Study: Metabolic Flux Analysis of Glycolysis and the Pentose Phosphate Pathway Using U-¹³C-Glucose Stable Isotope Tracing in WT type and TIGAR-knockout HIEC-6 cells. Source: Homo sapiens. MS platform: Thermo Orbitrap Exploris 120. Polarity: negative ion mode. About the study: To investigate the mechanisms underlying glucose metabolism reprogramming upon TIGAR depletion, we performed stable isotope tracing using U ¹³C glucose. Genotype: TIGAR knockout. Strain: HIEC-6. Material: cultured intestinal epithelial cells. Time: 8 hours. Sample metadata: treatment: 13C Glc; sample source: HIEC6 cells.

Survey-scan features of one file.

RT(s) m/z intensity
322 250.0309 2.0e5
322 247.9711 7.0e5
322 304.9791 4.6e5
322 199.8510 3.1e5
322 249.9665 2.4e5
322 315.8938 2.0e5
322 340.9264 2.0e5
322 250.9757 1.8e5
323 176.8953 9.6e5
323 316.8901 6.4e5
323 238.9128 4.1e5
323 240.8707 2.1e5
323 225.0993 1.7e5
323 168.9894 3.1e5
323 177.9031 3.4e5
323 117.9287 1.7e6
323 192.9114 1.1e6
323 231.0623 2.6e5
323 261.0728 2.2e5
324 196.9044 2.7e5
324 236.9528 7.1e5
324 114.9341 6.8e5
325 218.9583 2.7e5
325 194.8999 1.7e5
326 196.9027 4.8e5
326 345.1415 1.7e5
326 114.9341 6.7e5
326 191.9839 6.7e5
326 257.0779 2.3e5
327 334.1257 1.8e5
327 370.9227 1.7e5
328 217.0030 4.1e5
328 188.0565 3.3e5
328 317.9768 2.1e5
328 323.1460 3.2e5
328 211.9292 2.7e5
328 481.9828 1.8e5
329 114.9341 6.6e5
329 191.9838 7.2e5
329 399.9796 1.8e5
330 176.8953 8.5e5
330 99.9257 3.2e5
330 190.9860 2.8e5
330 235.9797 2.0e5
330 273.9661 3.4e5
330 130.0510 2.7e5
330 114.0197 2.5e5
330 192.9114 9.7e5
330 88.0404 3.4e5
331 119.0260 2.5e5
331 137.8919 2.0e5
331 75.0361 1.8e5
331 74.0328 1.7e5
332 216.9446 7.6e5
332 99.0088 3.5e5
332 174.0165 1.8e5
333 214.8593 6.8e5
333 480.1835 6.3e5
333 99.9257 3.7e5
333 132.9002 2.9e5
333 136.8917 1.7e6
333 78.9590 8.5e5
333 179.8918 5.6e5
333 168.9893 2.7e5
333 273.9417 2.0e5
334 191.9839 7.0e5
334 135.8948 6.0e5
334 172.0008 5.4e5
334 662.9919 3.6e5
334 302.5335 3.6e5
334 661.9940 3.4e5
334 650.0371 2.2e5
334 100.9336 2.2e5
334 494.0469 2.1e5
334 628.0562 1.6e6
334 617.1111 1.5e6
334 179.8921 1.5e6
334 619.1178 1.2e6
334 178.8843 9.1e5
334 218.8519 7.4e5
334 705.9997 7.2e5
334 199.8510 7.2e5
334 364.9678 4.4e5
334 111.0200 3.6e5
334 712.0194 3.4e5
334 235.9049 3.2e5
334 265.0426 3.1e5
334 633.0728 2.4e5
334 194.9003 1.9e5
334 305.5436 1.9e5
334 194.9001 1.9e5
334 668.0130 1.8e5
334 637.0429 1.7e5
334 214.8593 1.4e6
334 349.9033 1.4e6
334 78.9590 1.3e6
334 193.9033 1.2e6
334 634.0763 8.0e5
334 172.0008 7.1e5
334 269.9316 7.0e5
